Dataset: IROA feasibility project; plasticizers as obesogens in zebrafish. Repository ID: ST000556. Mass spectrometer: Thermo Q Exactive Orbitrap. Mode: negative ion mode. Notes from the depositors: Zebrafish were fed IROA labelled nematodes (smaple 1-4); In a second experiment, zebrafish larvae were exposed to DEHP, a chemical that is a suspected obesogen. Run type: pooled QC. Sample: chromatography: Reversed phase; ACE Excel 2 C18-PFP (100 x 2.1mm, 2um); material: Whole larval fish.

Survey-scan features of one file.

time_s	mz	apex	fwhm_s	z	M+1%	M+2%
40	372.820	2.1e5	1	-	-	-
40	598.707	1.9e5	1	-	-	-
40	498.767	1.8e5	1	-	-	-
40	614.686	1.7e5	1	-	-	-
40	542.750	1.6e5	1	-	-	-
40	624.715	1.5e5	1	-	-	-
40	538.755	1.4e5	1	-	-	-
40	616.680	1.4e5	1	-	-	-
40	486.740	1.4e5	1	-	-	-
40	556.723	1.4e5	1	-	-	-
40	600.706	1.3e5	1	-	-	-
40	496.770	1.2e5	1	-	-	-
40	554.727	1.0e5	1	-	-	-
40	432.774	1.0e5	1	-	-	-
40	500.763	9.8e4	1	-	-	-
40	558.721	9.2e4	1	-	-	-
40	476.757	6.1e4	1	-	-	-
40	348.813	4.3e5	2	-	-	-
40	404.776	4.1e5	2	-	-	-
40	472.762	3.6e5	1	-	-	-
40	402.779	3.1e5	1	-	-	-
40	488.736	2.7e5	1	-	-	-
40	530.721	2.6e5	1	-	-	-
40	216.937	2.6e5	2	-	-	-
40	606.650	2.6e5	1	-	-	-
40	474.761	2.5e5	1	-	-	-
40	430.778	2.5e5	1	-	-	-
40	588.677	2.3e5	1	-	-	-
40	522.690	2.2e5	1	-	-	-
40	470.766	2.1e5	1	-	-	-
40	590.679	2.1e5	1	-	-	-
40	546.694	2.0e5	1	-	-	-
40	428.780	1.8e5	1	-	-	-
40	604.655	1.8e5	2	-	-	-
40	466.727	1.4e5	2	-	-	-
40	528.727	1.2e5	1	-	-	-
40	648.634	1.1e5	1	-	-	-
40	350.811	1.1e5	3	-	-	-
40	664.610	1.1e5	1	-	-	-
40	646.638	1.0e5	1	-	-	-
40	592.674	9.8e4	1	-	-	-
40	562.669	9.6e4	1	-	-	-
40	544.698	8.8e4	1	-	-	-
40	292.853	7.4e4	1	-	-	-
40	504.710	6.3e4	1	-	-	-
40	584.643	5.5e4	1	-	-	-
40	148.950	4.0e5	1	-	-	-
40	462.735	3.7e5	3	-	-	-
40	464.730	3.6e5	1	-	-	-
40	520.692	2.9e5	1	-	-	-
40	406.772	2.7e5	1	-	-	-
40	578.651	2.6e5	2	-	-	-
40	460.738	2.4e5	3	-	-	-
40	580.646	2.4e5	2	-	-	-
40	510.664	2.4e5	3	-	-	-
40	164.927	2.0e5	2	-	-	-
40	598.617	1.7e5	3	-	-	-
40	622.626	1.2e5	1	-	-	-
40	156.895	1.1e5	1	-	-	-
40	518.695	1.1e5	3	-	-	-
40	828.451	1.0e5	1	-	-	-
40	149.951	8.8e4	1	-	-	-
40	662.611	7.4e4	1	-	-	-
40	166.924	5.3e4	1	-	-	-
40	105.957	5.0e4	1	-	-	-
40	596.621	3.1e5	3	-	-	-
40	512.658	2.9e5	2	-	-	-
40	572.615	2.9e5	2	-	-	-
40	140.918	2.5e5	2	-	-	-
40	514.656	2.0e5	2	-	-	-
40	398.741	1.8e5	2	-	-	-
40	130.984	1.4e5	1	-	-	-
40	654.582	1.4e5	1	-	-	-
40	524.684	1.1e5	2	-	-	-
40	534.668	1.1e5	3	-	-	-
40	656.578	9.3e4	2	-	-	-
40	408.769	9.1e4	3	-	-	-
40	652.583	9.0e4	2	-	-	-
40	566.623	7.8e4	2	-	-	-
40	524.598	7.4e4	1	-	-	-
40	142.915	6.4e4	2	-	-	-
40	282.823	4.5e5	3	-	-	-
40	394.747	4.2e5	3	-	-	-
40	584.594	4.1e5	2	-	-	-
40	588.590	3.9e5	2	-	-	-
40	396.745	3.8e5	3	-	-	-
40	812.392	3.6e5	2	-	-	-
40	808.397	3.3e5	2	-	-	-
40	570.619	3.3e5	2	-	-	-
40	392.750	3.0e5	2	-	-	-
40	450.708	2.8e5	2	-	-	-
40	564.584	2.7e5	2	-	-	-
40	456.699	2.6e5	2	-	-	-
40	340.783	2.6e5	3	-	-	-
40	792.422	2.1e5	2	-	-	-
40	530.633	2.1e5	2	-	-	-
40	796.415	1.9e5	2	-	-	-
40	818.438	1.8e5	1	-	-	-
40	627.531	1.6e5	1	-	-	-
40	130.889	1.6e5	1	-	-	-
40	556.598	1.4e5	1	-	-	-
40	514.613	1.4e5	2	-	-	-
40	656.515	1.3e5	1	-	-	-
40	128.892	1.3e5	1	-	-	-
40	574.615	1.3e5	2	-	-	-
40	834.398	1.0e5	2	-	-	-
40	532.627	9.5e4	2	-	-	-
40	584.554	7.4e4	1	-	-	-
40	516.651	6.1e4	1	-	-	-
41	520.605	4.1e5	2	-	-	-
41	446.669	4.1e5	2	-	-	-
41	558.594	3.7e5	2	-	-	-
41	274.792	3.7e5	2	-	-	-
41	828.372	3.6e5	2	-	-	-
41	500.633	3.5e5	2	-	-	-
41	138.921	3.1e5	2	-	-	-
41	618.543	3.1e5	2	1	41	85
41	694.476	2.9e5	2	-	-	-
41	156.877	2.9e5	2	-	-	-
41	398.694	2.8e5	2	-	-	-
41	794.423	2.6e5	2	-	-	-
41	568.620	2.6e5	2	-	-	-
41	836.404	2.2e5	2	-	-	-
41	838.401	2.1e5	1	-	-	-
41	820.436	1.9e5	1	-	-	-
41	692.479	1.8e5	2	-	-	-
41	646.548	1.6e5	2	-	-	-
41	590.586	1.6e5	2	-	-	-
41	332.751	1.6e5	2	-	-	-
41	348.724	1.5e5	2	-	-	-
41	482.655	1.4e5	2	-	-	-
41	702.515	1.4e5	2	-	-	-
41	734.459	1.3e5	1	-	-	-
41	626.531	1.3e5	1	-	-	-
41	822.424	1.3e5	2	-	-	-
41	704.506	1.1e5	2	-	-	-
41	642.558	1.1e5	2	-	-	-
41	566.581	1.1e5	2	-	-	-
41	866.355	1.0e5	2	-	-	-
41	736.459	1.0e5	2	-	-	-
41	686.536	9.6e4	2	-	-	-
41	615.525	9.5e4	1	-	-	-
41	597.555	8.5e4	1	-	-	-
41	472.675	3.9e5	2	-	-	-
41	528.634	3.8e5	2	-	-	-
41	596.529	3.6e5	2	-	-	-
41	634.520	3.4e5	2	1	44	101
41	504.629	3.2e5	2	-	-	-
41	416.664	2.9e5	3	-	-	-
41	830.362	2.8e5	2	-	-	-
41	448.668	2.2e5	2	-	-	-
41	650.495	2.2e5	2	-	-	-
41	572.571	2.2e5	2	-	-	-
41	456.654	2.2e5	3	-	-	-
41	464.642	2.2e5	2	-	-	-
41	522.597	2.1e5	2	-	-	-
41	712.444	2.1e5	1	-	-	-
41	710.446	2.1e5	2	-	-	-
41	542.612	2.0e5	2	-	-	-
41	644.553	2.0e5	2	-	-	-
41	440.678	1.9e5	2	-	-	-
41	665.497	1.8e5	1	-	-	-
41	806.395	1.7e5	2	-	-	-
41	616.547	1.7e5	2	-	-	-
41	606.559	1.5e5	2	-	-	-
41	582.602	1.5e5	2	-	-	-
41	632.520	1.5e5	2	-	-	-
41	643.507	1.5e5	1	-	-	-
41	538.575	1.4e5	2	-	-	-
41	642.509	1.4e5	1	-	-	-
41	506.624	1.3e5	3	-	-	-
41	708.449	1.3e5	2	-	-	-
41	588.542	1.3e5	2	-	-	-
41	693.476	1.3e5	1	-	-	-
41	664.504	1.3e5	1	-	-	-
41	671.490	1.3e5	1	-	-	-
41	628.531	1.2e5	1	-	-	-
41	685.485	1.2e5	1	-	-	-
41	673.484	1.1e5	2	-	-	-
41	674.489	1.1e5	1	-	-	-
41	705.483	1.0e5	1	-	-	-
41	498.636	1.0e5	2	-	-	-
41	673.535	9.5e4	1	-	-	-
41	768.407	9.1e4	2	-	-	-
41	390.710	9.0e4	2	-	-	-
41	607.543	8.8e4	1	-	-	-
41	416.712	8.1e4	2	-	-	-
41	610.555	6.7e4	1	-	-	-
41	360.704	4.2e5	2	-	-	-
41	474.625	4.0e5	2	-	-	-
41	486.652	3.6e5	2	-	-	-
41	516.610	3.5e5	2	-	-	-
41	418.664	3.5e5	3	-	-	-
41	478.617	3.3e5	2	-	-	-
41	534.580	3.2e5	2	-	-	-
41	824.365	3.1e5	2	-	-	-
41	404.687	3.0e5	2	-	-	-
41	610.508	2.8e5	2	-	-	-
41	532.581	2.7e5	2	-	-	-
41	608.509	2.7e5	2	-	-	-
